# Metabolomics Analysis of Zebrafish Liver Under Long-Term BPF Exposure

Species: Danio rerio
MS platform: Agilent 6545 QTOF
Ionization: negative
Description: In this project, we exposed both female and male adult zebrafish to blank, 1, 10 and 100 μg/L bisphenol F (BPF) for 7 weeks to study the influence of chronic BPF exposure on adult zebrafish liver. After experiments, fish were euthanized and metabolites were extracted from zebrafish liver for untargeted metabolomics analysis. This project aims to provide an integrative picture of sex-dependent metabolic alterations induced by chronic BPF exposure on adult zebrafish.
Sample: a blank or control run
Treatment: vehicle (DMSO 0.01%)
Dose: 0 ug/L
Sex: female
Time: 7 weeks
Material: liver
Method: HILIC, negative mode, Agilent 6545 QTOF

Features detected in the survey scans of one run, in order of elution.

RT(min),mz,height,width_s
6.55,411.2,3.4e2,5
6.57,296.1,4.3e2,6
6.57,306.1,3.1e2,7
6.59,234.9,3.5e2,20
6.59,312.9,3.1e2,20
6.60,173.0,5.3e2,21
6.60,383.0,3.0e2,9
6.62,473.2,3.8e2,4
6.62,441.0,3.8e2,8
6.62,116.9,3.2e2,27
6.64,328.0,2.8e2,16
6.64,560.9,2.7e2,7
6.64,210.9,2.6e2,5
6.65,523.1,5.9e2,15
6.65,87.0,3.7e2,8
6.65,215.1,2.9e2,10
6.65,518.9,2.6e2,8
6.67,460.0,4.7e2,7
6.67,413.9,4.0e2,12
6.67,406.9,3.7e2,12
6.69,335.9,6.3e2,16
6.69,338.9,4.7e2,17
6.69,588.8,2.8e2,8
6.70,123.0,5.8e2,19
6.70,476.8,5.2e2,14
6.70,233.9,4.9e2,23
6.70,395.9,3.4e2,10
6.70,430.8,2.6e2,8
6.70,534.8,2.4e2,6
6.72,492.9,5.6e2,14
6.72,473.8,5.2e2,13
6.72,552.8,2.9e2,9
6.74,236.9,5.0e2,19
6.75,201.0,6.0e2,18
6.75,162.1,3.0e2,15
6.77,171.0,3.9e2,19
6.79,688.2,5.9e2,5
6.79,89.0,3.4e2,5
6.82,101.0,5.3e2,28
6.84,188.1,6.2e2,8
6.84,221.1,5.2e2,19
6.84,89.0,4.3e2,20
6.87,115.1,4.9e2,17
6.87,272.1,4.5e2,7
6.87,462.0,4.0e2,7
6.89,613.2,5.5e2,6
6.89,152.5,4.3e2,4
6.90,258.0,4.7e2,5
6.92,143.1,3.3e2,7
6.95,234.0,4.3e2,11
6.99,137.9,4.5e2,9
6.99,157.1,2.7e2,6
7.00,267.1,3.5e2,7
7.02,278.9,3.5e2,6
7.04,236.9,3.9e2,6
7.04,272.9,3.8e2,7
7.04,116.9,3.6e2,29
7.04,163.0,3.0e2,6
7.05,414.9,5.6e2,5
7.05,201.0,4.3e2,8
7.05,370.9,3.8e2,5
7.05,208.9,3.6e2,4
7.05,135.0,3.3e2,6
7.07,166.1,3.5e2,16
7.09,179.1,6.6e2,10
7.12,115.0,4.9e2,8
7.12,160.1,4.6e2,6
7.14,168.0,4.7e2,6
7.14,124.0,4.4e2,10
7.15,152.0,3.3e2,4
7.17,103.0,6.0e2,12
7.19,209.0,5.5e2,17
7.22,339.9,3.5e2,6
7.24,143.1,3.5e2,14
7.24,236.9,3.3e2,22
7.24,121.0,3.2e2,14
7.25,386.9,4.3e2,4
7.27,270.0,3.8e2,4
7.27,675.2,3.7e2,4
7.30,105.9,2.6e2,9
7.32,557.0,3.8e2,5
7.34,193.0,6.3e2,13
7.34,137.9,5.5e2,23
7.35,420.9,5.5e2,6
7.35,414.9,5.1e2,8
7.35,157.1,3.1e2,34
7.37,474.8,4.9e2,7
7.37,292.9,4.8e2,13
7.37,443.1,4.7e2,17
7.37,396.9,4.4e2,7
7.39,160.0,6.2e2,6
7.39,487.1,5.9e2,6
7.39,383.1,4.6e2,14
7.39,370.9,3.8e2,8
7.39,685.1,2.9e2,5
7.40,190.0,4.9e2,7
7.40,239.0,4.6e2,5
7.40,85.0,3.0e2,54
7.42,549.2,3.0e2,10
7.44,425.1,5.3e2,8
